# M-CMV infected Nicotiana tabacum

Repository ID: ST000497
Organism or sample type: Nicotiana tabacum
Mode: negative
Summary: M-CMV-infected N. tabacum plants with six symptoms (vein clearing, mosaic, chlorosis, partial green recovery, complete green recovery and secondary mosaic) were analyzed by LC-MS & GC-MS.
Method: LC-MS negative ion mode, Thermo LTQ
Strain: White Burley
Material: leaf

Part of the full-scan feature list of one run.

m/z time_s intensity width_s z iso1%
186.1 41 5.8e5 2 1 10
185.3 41 2.5e5 2 - -
373.1 41 1.4e5 2 1 28
232.1 41 6.2e4 3 1 16
184.3 41 5.7e4 2 - -
372.2 41 5.6e4 2 - -
411.1 41 4.4e4 2 1 24
167.2 41 2.9e4 2 - -
410.1 41 1.9e4 4 - -
381.3 41 1.9e4 2 - -
224.1 41 1.4e4 3 - -
168.2 41 1.3e4 2 - -
325.1 41 1.3e4 2 1 22
404.0 41 1.2e4 3 1 39
380.3 41 1.2e4 2 - -
166.2 41 1.1e4 4 - -
183.4 41 1.0e4 3 - -
636.0 41 8.2e3 2 1 42
349.1 41 7.2e3 3 1 22
104.1 41 6.9e3 7 - -
598.1 41 6.4e3 4 1 30
409.1 41 6.3e3 3 - -
148.2 41 5.9e3 3 - -
378.1 41 5.6e3 3 - -
597.1 41 5.1e3 3 - -
330.3 41 4.9e3 3 - -
348.1 41 4.4e3 3 - -
221.3 41 4.1e3 2 - -
366.1 41 3.3e4 3 - -
222.1 41 2.0e4 2 1 26
225.1 41 1.4e4 3 1 21
367.1 41 1.4e4 3 1 28
341.1 41 9.7e3 4 - -
92.1 41 7.7e3 9 - -
359.0 41 5.1e3 3 - -
122.1 41 5.0e3 6 - -
179.1 41 1.9e5 3 1 6
89.1 41 1.6e4 14 - -
365.0 41 9.3e3 6 - -
215.1 41 7.2e3 2 - -
143.1 41 6.6e3 4 - -
360.1 41 4.9e3 3 - -
134.2 41 4.7e3 6 - -
144.2 41 4.6e3 3 - -
242.1 42 2.1e4 3 - -
87.1 42 1.5e4 4 - -
175.2 42 7.5e3 3 1 13
207.9 42 7.8e3 3 - -
173.2 42 7.6e3 4 - -
279.0 42 7.2e3 4 1 11
88.1 42 6.9e3 10 - -
315.1 42 4.6e3 5 - -
90.2 42 4.5e3 9 - -
364.1 43 9.3e3 3 - -
128.1 43 7.4e3 2 - -
103.1 43 7.3e3 6 - -
91.0 43 2.1e4 122 - -
154.1 43 1.4e4 2 1 14
355.1 44 1.1e4 3 - -
354.2 44 8.5e3 2 - -
114.1 45 9.1e3 2 - -
415.2 45 3.2e4 3 1 17
453.2 45 6.5e3 2 1 18
253.1 46 1.7e4 2 1 15
160.3 46 1.3e4 3 - -
158.1 47 7.6e3 3 - -
188.1 48 9.9e3 2 - -
341.2 49 3.0e5 2 1 13
683.1 49 3.7e4 1 1 23
363.1 49 1.6e4 2 1 24
387.0 49 1.2e4 2 1 24
422.8 49 1.1e4 2 1 15
705.2 49 8.2e3 3 1 34
721.2 49 5.6e3 2 1 35
404.1 50 1.6e4 2 1 17
116.1 52 1.6e4 3 - -
174.1 53 4.5e3 3 - -
119.0 57 7.9e3 25 - -
395.1 61 1.3e4 2 1 17
197.1 61 7.0e3 2 - -
222.7 61 4.9e3 32 - -
151.0 64 3.4e5 2 1 6
208.9 64 1.6e4 2 1 21
343.0 64 1.4e4 2 1 25
302.9 64 8.0e3 2 1 13
477.3 64 6.9e3 1 1 32
148.1 65 3.9e3 3 - -
330.1 69 2.3e4 3 1 15
246.9 70 1.4e4 2 1 11
218.0 71 5.3e4 1 1 12
180.1 71 1.5e4 5 1 11
167.9 73 2.5e4 3 1 11
150.1 73 4.1e3 7 - -
244.0 76 8.6e3 3 1 15
242.1 76 4.4e3 3 1 24
315.1 82 1.5e5 2 1 13
558.9 82 3.1e4 2 1 23
283.2 82 6.8e3 2 1 22
243.1 82 1.6e5 2 1 9
486.9 82 1.3e4 2 1 16
111.1 82 1.1e4 2 - -
289.0 82 6.7e3 2 1 18
306.0 83 2.2e4 2 1 29
279.1 83 1.6e4 2 1 16
281.1 83 4.9e3 2 1 18
377.0 83 2.2e4 2 1 13
191.0 83 1.0e4 2 1 18
133.1 84 6.8e5 3 1 6
130.2 84 3.4e4 3 1 14
218.1 85 4.7e4 1 1 12
355.0 85 7.6e3 2 1 19
192.9 85 4.1e3 3 - -
315.1 86 1.1e4 2 1 18
237.0 86 4.1e3 2 1 10
243.0 87 4.3e4 2 1 10
346.1 87 1.8e4 1 1 11
250.0 88 4.0e3 3 - -
285.2 90 8.2e3 2 1 21
515.2 91 4.2e3 4 1 30
228.1 91 6.1e3 2 - -
285.0 94 5.1e4 2 1 14
385.1 94 1.0e4 2 1 19
282.2 95 1.4e4 2 - -
299.1 96 5.8e4 2 1 14
353.1 96 1.6e4 3 1 17
134.0 96 1.2e5 2 1 8
197.0 96 9.8e3 2 - -
260.9 96 6.0e3 2 - -
293.2 96 5.3e3 2 - -
232.1 97 6.9e3 2 1 21
331.0 98 4.3e4 2 1 15
293.1 100 7.3e3 2 1 13
330.1 103 5.4e3 2 - -
136.0 104 6.7e3 3 - -
343.1 106 6.2e3 3 1 19
307.1 108 4.8e3 2 1 15
315.1 115 4.8e3 2 1 21
172.0 115 1.7e5 2 1 10
171.1 115 7.8e4 2 - -
170.1 115 5.4e4 2 - -
256.1 115 4.4e3 2 1 22
169.1 115 1.8e4 2 - -
337.1 116 4.8e4 1 1 17
353.1 116 1.4e4 2 1 19
164.0 117 9.4e4 2 1 16
353.2 124 5.1e3 3 1 23
592.2 127 6.1e3 2 1 33
367.2 129 5.8e4 2 1 18
208.1 130 1.1e6 2 1 12
417.0 130 1.9e5 2 1 30
416.4 130 7.9e4 2 - -
253.9 130 1.9e4 2 - -
648.4 130 1.7e4 2 1 55
415.5 130 1.6e4 2 - -
439.3 130 1.4e4 2 1 27
625.9 130 1.2e4 2 1 45
664.5 130 6.5e3 2 1 40
292.2 130 5.2e3 2 1 17
624.4 130 5.0e3 2 - -
207.1 131 8.8e4 2 - -
438.5 131 5.0e3 4 - -
412.1 131 8.2e3 1 1 26
206.3 131 4.2e3 3 - -
203.1 131 1.0e5 2 1 14
407.0 131 4.6e3 2 1 29
337.1 137 1.0e4 2 1 19
367.9 144 6.1e3 2 1 25
299.1 145 6.3e3 2 1 18
337.1 145 2.4e4 2 1 14
421.1 148 7.2e3 2 1 22
351.1 150 1.2e4 2 1 17
191.0 152 4.1e4 2 1 10
352.7 152 1.6e4 2 1 19
367.1 153 1.3e4 2 1 19
126.1 154 2.1e4 2 1 16
125.1 154 4.1e3 3 - -
285.1 154 4.2e3 2 1 18
371.1 157 2.1e4 3 1 15
146.0 159 4.2e3 44 - -
319.1 161 8.0e3 2 1 17
431.2 161 1.0e4 2 1 25
261.1 163 4.6e3 2 1 15
171.1 170 8.1e3 9 - -
686.3 175 1.3e4 2 1 30
396.2 176 3.1e4 4 - -
293.1 176 1.2e4 2 1 20
198.1 176 1.6e6 2 1 11
200.0 176 4.8e5 2 1 10
396.9 176 2.3e5 2 1 23
398.9 176 1.4e5 2 1 19
401.1 176 5.3e4 3 1 17
600.0 176 3.3e4 2 1 33
620.2 176 1.3e4 2 1 51
618.2 176 1.2e4 2 1 42
602.1 176 1.2e4 2 1 26
821.1 176 1.1e4 2 1 82
243.8 176 1.1e4 2 1 21
282.0 176 9.3e3 3 - -
819.0 176 7.9e3 2 1 71
622.2 176 7.0e3 2 1 35
